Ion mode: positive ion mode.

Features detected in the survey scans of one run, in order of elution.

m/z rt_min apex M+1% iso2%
674.674 15.34 2.2e1 - -
145.956 15.35 3.9e1 - -
138.983 15.35 3.2e1 - -
569.595 15.35 2.0e1 - -
927.252 15.35 1.7e1 - -
113.971 15.35 1.6e1 - -
493.469 15.35 1.3e1 - -
652.678 15.36 2.8e1 - -
481.317 15.36 2.6e1 - -
641.139 15.36 2.2e1 - -
441.327 15.36 2.0e1 - -
484.490 15.36 1.8e1 - -
314.281 15.36 6.7e1 - -
508.483 15.36 4.6e1 - -
554.563 15.36 4.4e1 - -
588.561 15.36 3.6e1 - -
453.783 15.36 3.2e1 - -
551.533 15.36 3.0e1 - -
647.625 15.36 2.2e1 - -
684.640 15.36 1.8e1 - -
536.522 15.37 5.1e1 - -
496.479 15.37 4.3e1 - -
528.544 15.37 2.2e1 - -
490.439 15.37 1.4e1 - -
524.517 15.38 4.8e1 50 -
622.633 15.38 4.4e1 - -
581.583 15.38 3.0e1 - -
338.341 15.38 2.8e1 - -
672.643 15.38 2.7e1 - -
508.278 15.39 5.7e1 - -
485.290 15.39 5.0e1 - -
494.822 15.39 2.2e1 - -
544.495 15.39 1.8e1 - -
640.575 15.39 1.5e1 - -
146.981 15.40 2.9e1 - -
480.448 15.40 2.2e1 - -
429.323 15.40 1.2e1 - -
468.277 15.40 1.2e1 - -
510.502 15.41 6.0e1 - -
145.960 15.41 4.9e1 - -
223.990 15.41 4.3e1 - -
664.668 15.41 3.3e1 - -
609.619 15.41 2.8e1 - -
589.551 15.41 2.7e1 - -
521.495 15.41 1.9e1 - -
634.635 15.42 4.5e1 - -
632.619 15.42 4.1e1 - -
644.611 15.42 3.3e1 52 -
532.494 15.42 2.7e1 - -
519.473 15.42 1.9e1 - -
492.452 15.42 1.6e1 - -
596.614 15.42 4.5e1 - -
506.473 15.42 3.4e1 - -
647.636 15.42 2.9e1 - -
635.629 15.42 2.8e1 - -
137.969 15.42 1.6e1 - -
497.499 15.42 1.6e1 - -
436.379 15.42 1.4e1 - -
662.669 15.43 3.6e1 - -
642.595 15.43 2.5e1 - -
583.600 15.43 2.3e1 - -
655.616 15.43 1.7e1 - -
546.514 15.44 4.1e1 - -
676.677 15.44 3.7e1 - -
638.668 15.44 3.3e1 - -
523.238 15.44 2.7e1 - -
124.965 15.44 1.7e1 - -
531.483 15.44 1.2e1 - -
550.535 15.45 5.6e1 - -
621.605 15.45 3.3e1 - -
543.208 15.45 3.0e1 - -
631.615 15.45 2.3e1 - -
569.586 15.45 2.2e1 - -
643.603 15.45 1.9e1 - -
472.487 15.45 1.6e1 - -
113.521 15.45 1.3e1 - -
408.370 15.45 1.2e1 - -
536.526 15.46 6.2e1 50 -
594.604 15.46 5.8e1 - -
646.629 15.46 4.1e1 - -
602.571 15.46 3.9e1 - -
666.690 15.46 2.8e1 - -
601.537 15.46 2.5e1 - -
637.661 15.46 2.4e1 - -
470.471 15.46 1.8e1 - -
533.497 15.46 1.7e1 - -
588.555 15.47 5.1e1 - -
138.978 15.47 3.1e1 - -
656.606 15.47 2.8e1 - -
659.642 15.47 1.9e1 - -
241.893 15.47 1.3e1 - -
182.963 15.47 5.6e1 - -
576.556 15.47 5.4e1 - -
582.597 15.47 4.8e1 - -
513.520 15.47 2.2e1 - -
486.294 15.47 1.5e1 - -
716.217 15.47 1.1e1 - -
564.554 15.48 6.6e1 - -
223.994 15.48 3.7e1 - -
535.508 15.48 3.1e1 - -
547.511 15.48 1.8e1 - -
452.410 15.48 1.4e1 - -
522.504 15.49 4.7e1 - -
621.617 15.49 3.4e1 - -
577.553 15.49 3.3e1 - -
581.582 15.49 3.2e1 - -
607.611 15.49 3.1e1 - -
494.475 15.49 3.0e1 - -
614.560 15.49 3.0e1 - -
530.344 15.49 2.0e1 - -
466.438 15.49 1.7e1 - -
673.660 15.49 1.4e1 - -
101.965 15.49 1.3e1 - -
594.596 15.50 5.5e1 - -
540.544 15.50 5.2e1 - -
561.519 15.50 2.5e1 - -
698.651 15.50 2.1e1 - -
702.699 15.50 1.9e1 - -
140.963 15.50 1.4e1 - -
658.634 15.51 2.9e1 - -
686.659 15.51 2.2e1 - -
102.131 15.51 1.4e1 - -
520.494 15.52 3.8e1 - -
539.542 15.52 3.0e1 - -
563.544 15.52 2.9e1 - -
666.679 15.52 2.5e1 - -
623.639 15.52 2.4e1 - -
357.271 15.52 2.1e1 - -
590.565 15.53 5.7e1 - -
508.501 15.53 4.3e1 - -
678.678 15.53 2.9e1 - -
138.982 15.53 2.8e1 - -
544.496 15.53 2.8e1 - -
497.492 15.53 2.0e1 - -
443.338 15.53 1.3e1 - -
145.957 15.53 4.7e1 - -
660.651 15.53 4.4e1 53 -
532.489 15.53 3.3e1 - -
623.615 15.53 2.9e1 - -
647.644 15.53 2.7e1 - -
580.210 15.53 2.2e1 - -
641.126 15.53 2.1e1 - -
530.476 15.53 2.0e1 - -
492.459 15.53 1.7e1 - -
542.445 15.53 1.5e1 - -
380.337 15.53 1.2e1 - -
592.587 15.54 6.0e1 - -
526.535 15.54 4.6e1 - -
560.530 15.54 3.5e1 - -
649.649 15.54 2.8e1 - -
578.578 15.55 6.8e1 - -
564.559 15.55 6.6e1 - -
245.886 15.55 3.9e1 - -
603.574 15.55 2.8e1 - -
651.672 15.55 2.3e1 - -
114.016 15.55 2.1e1 - -
732.728 15.55 1.7e1 - -
136.023 15.55 1.5e1 - -
664.668 15.56 3.4e1 54 -
570.500 15.56 2.7e1 - -
587.550 15.56 1.9e1 - -
611.629 15.56 1.9e1 - -
676.678 15.57 3.7e1 - -
456.459 15.57 1.8e1 - -
594.604 15.58 6.3e1 - -
636.651 15.58 4.6e1 - -
605.592 15.58 3.6e1 - -
642.611 15.58 3.6e1 - -
689.672 15.58 2.3e1 - -
704.695 15.58 2.3e1 - -
505.269 15.58 2.2e1 - -
927.245 15.58 2.0e1 - -
241.885 15.58 1.5e1 - -
602.563 15.58 4.9e1 - -
581.588 15.58 3.7e1 - -
465.260 15.58 1.9e1 - -
526.546 15.59 4.3e1 - -
715.222 15.59 2.4e1 - -
730.727 15.59 1.4e1 - -
115.966 15.60 4.4e1 - -
525.520 15.60 3.6e1 - -
555.574 15.60 2.7e1 - -
100.963 15.60 2.3e1 - -
413.281 15.60 2.0e1 - -
673.645 15.60 1.6e1 - -
217.105 15.60 1.4e1 - -
621.616 15.61 3.5e1 - -
589.564 15.61 3.2e1 - -
603.561 15.61 2.6e1 - -
495.488 15.61 2.0e1 - -
716.705 15.61 1.8e1 - -
928.246 15.61 1.7e1 - -
538.540 15.62 6.9e1 45 -
622.631 15.62 6.2e1 - -
572.529 15.62 3.6e1 - -
528.559 15.62 2.8e1 - -
340.351 15.62 1.8e1 - -
634.626 15.63 6.3e1 - -
594.594 15.63 6.3e1 - -
608.609 15.63 5.7e1 - -
560.525 15.63 4.3e1 - -
508.270 15.63 4.2e1 - -
595.611 15.63 3.5e1 - -
494.479 15.63 2.8e1 - -
629.563 15.63 2.3e1 - -
632.616 15.64 5.7e1 48 -
182.968 15.64 4.7e1 - -
522.510 15.64 4.5e1 - -
520.484 15.64 4.1e1 - -
600.559 15.64 3.9e1 - -
482.459 15.64 3.2e1 - -
645.622 15.64 2.6e1 - -
558.508 15.64 2.5e1 - -
573.519 15.64 1.7e1 - -
100.966 15.64 1.6e1 - -
619.438 15.64 1.2e1 - -
639.177 15.64 1.2e1 - -
548.518 15.64 5.3e1 - -
662.659 15.64 4.4e1 - -
666.684 15.64 4.3e1 - -
245.887 15.64 3.7e1 - -
165.994 15.64 2.8e1 - -
601.546 15.64 2.3e1 - -
470.481 15.64 2.1e1 - -
624.654 15.65 4.1e1 - -
520.497 15.65 3.9e1 - -
575.531 15.65 3.9e1 - -
284.920 15.65 3.5e1 - -
676.663 15.65 3.2e1 - -
633.612 15.65 2.9e1 - -
611.642 15.65 2.6e1 - -
518.474 15.65 2.3e1 - -
596.616 15.66 4.7e1 - -
186.984 15.66 4.6e1 - -
602.573 15.66 4.4e1 - -
563.537 15.66 3.4e1 - -
617.571 15.66 3.0e1 - -
589.550 15.66 3.0e1 - -
142.995 15.66 2.9e1 - -
587.535 15.66 2.6e1 - -
684.644 15.66 2.2e1 - -
499.505 15.66 2.0e1 - -
527.540 15.66 1.9e1 - -
380.341 15.66 1.4e1 - -
490.430 15.66 1.3e1 - -
551.536 15.67 4.8e1 - -
429.415 15.67 3.9e1 - -
498.511 15.67 3.4e1 - -
504.452 15.67 2.3e1 - -
716.717 15.67 1.9e1 - -
609.611 15.68 3.7e1 - -
532.484 15.68 3.0e1 - -
628.594 15.68 2.9e1 - -
521.489 15.68 2.8e1 - -
422.308 15.68 2.1e1 - -
678.696 15.69 3.8e1 - -
508.282 15.69 3.7e1 - -
494.474 15.69 3.5e1 - -
577.561 15.69 3.3e1 - -
672.638 15.69 3.2e1 - -
512.526 15.69 3.2e1 - -
661.646 15.69 3.1e1 - -
544.482 15.69 2.1e1 - -
718.722 15.69 1.9e1 - -
510.503 15.69 5.4e1 - -
581.585 15.69 4.1e1 - -
614.571 15.69 3.9e1 - -
525.527 15.69 3.3e1 - -
637.640 15.69 3.1e1 - -
647.633 15.69 2.8e1 - -
575.542 15.69 2.6e1 - -
101.967 15.69 1.5e1 - -
652.652 15.70 4.1e1 - -
656.630 15.70 2.8e1 - -
625.667 15.70 1.8e1 - -
562.540 15.71 6.8e1 - -
145.956 15.71 3.4e1 - -
663.659 15.71 3.2e1 - -
480.454 15.71 2.1e1 - -
445.326 15.71 1.4e1 - -
185.987 15.71 1.4e1 - -
650.663 15.72 5.4e1 - -
638.652 15.72 4.6e1 - -
532.499 15.72 3.6e1 - -
680.698 15.72 3.3e1 - -
365.272 15.72 3.2e1 - -
142.988 15.72 2.7e1 - -
702.690 15.72 2.7e1 - -
688.680 15.73 3.2e1 - -
690.682 15.73 3.1e1 - -
641.591 15.73 2.1e1 - -
662.657 15.74 4.5e1 - -
537.516 15.74 4.2e1 - -
841.543 15.74 2.6e1 - -
715.204 15.74 2.2e1 - -
634.633 15.75 6.2e1 - -
604.584 15.75 6.0e1 - -
574.537 15.75 5.9e1 - -
658.642 15.75 3.4e1 - -
466.437 15.75 2.0e1 - -
357.261 15.75 1.8e1 - -
682.631 15.75 1.7e1 - -
620.616 15.75 6.9e1 - -
548.526 15.75 5.8e1 - -
649.643 15.75 3.1e1 - -
706.711 15.75 2.4e1 - -
165.993 15.75 2.4e1 - -
541.211 15.75 2.3e1 105 -
664.663 15.76 5.4e1 - -
522.507 15.76 5.3e1 - -
572.517 15.76 3.8e1 - -
563.544 15.76 3.6e1 - -
520.496 15.76 3.4e1 - -
542.568 15.76 3.0e1 - -
655.597 15.76 2.2e1 - -
630.597 15.77 5.6e1 - -
534.511 15.77 5.2e1 - -
621.609 15.77 4.2e1 - -
595.608 15.77 3.4e1 - -
429.412 15.77 2.7e1 - -
677.691 15.77 1.9e1 - -
102.131 15.77 1.3e1 - -
540.552 15.78 6.1e1 40 -
662.666 15.78 4.5e1 - -
385.345 15.78 2.2e1 - -
452.414 15.78 1.3e1 - -
644.610 15.79 4.7e1 - -
647.615 15.79 3.7e1 - -
482.468 15.79 2.9e1 - -
692.717 15.79 2.5e1 - -
659.637 15.79 2.5e1 - -
583.620 15.79 1.9e1 - -
472.499 15.79 1.7e1 - -
556.464 15.79 1.6e1 - -
354.199 15.80 6.7e1 - -
524.516 15.80 6.5e1 - -
628.586 15.80 4.2e1 - -
678.682 15.80 3.7e1 - -
600.537 15.80 3.6e1 - -
570.594 15.80 3.4e1 - -
642.611 15.80 3.4e1 - -
575.525 15.80 2.9e1 - -
399.216 15.80 2.6e1 - -
399.323 15.80 1.6e1 - -
117.962 15.80 1.1e1 - -
622.624 15.80 6.8e1 - -
536.523 15.80 6.8e1 - -
596.606 15.80 5.8e1 - -
579.575 15.80 4.7e1 - -
589.553 15.80 3.8e1 - -
666.672 15.80 3.7e1 - -
413.269 15.80 3.4e1 - -
245.881 15.80 2.9e1 - -
484.405 15.80 2.6e1 - -
703.661 15.80 2.3e1 - -
526.425 15.80 1.8e1 - -
513.530 15.80 1.8e1 - -
638.666 15.81 4.9e1 - -
407.338 15.81 3.4e1 - -
619.602 15.81 3.3e1 - -
643.598 15.81 2.9e1 - -
730.539 15.81 1.8e1 - -
102.086 15.81 1.6e1 - -
532.378 15.81 1.3e1 - -
182.963 15.82 5.3e1 - -
614.555 15.82 5.0e1 - -
546.502 15.82 3.3e1 - -
518.471 15.82 2.5e1 - -
519.455 15.82 2.3e1 - -
655.607 15.82 2.1e1 - -
636.637 15.83 6.8e1 - -
676.675 15.83 4.0e1 - -
647.641 15.83 3.2e1 - -
314.278 15.83 2.4e1 - -
470.470 15.83 2.2e1 - -
567.566 15.84 6.2e1 - -
624.633 15.84 5.2e1 - -
553.552 15.84 4.2e1 - -
607.604 15.84 4.1e1 - -
678.700 15.84 3.7e1 - -
541.565 15.84 2.8e1 - -
673.652 15.84 2.1e1 - -
489.375 15.84 1.8e1 - -
602.565 15.85 5.6e1 - -
596.616 15.85 5.2e1 - -
674.674 15.85 4.4e1 - -
635.628 15.85 4.1e1 - -
537.527 15.85 3.5e1 - -
284.918 15.85 2.7e1 - -
532.483 15.85 2.3e1 - -
610.631 15.86 6.9e1 - -
536.526 15.86 6.1e1 - -
631.599 15.86 4.4e1 - -
555.563 15.86 3.0e1 - -
554.566 15.86 6.4e1 - -
549.514 15.86 3.6e1 - -
586.538 15.86 3.5e1 - -
506.482 15.86 2.9e1 - -
445.314 15.86 2.0e1 - -
632.616 15.87 6.0e1 - -
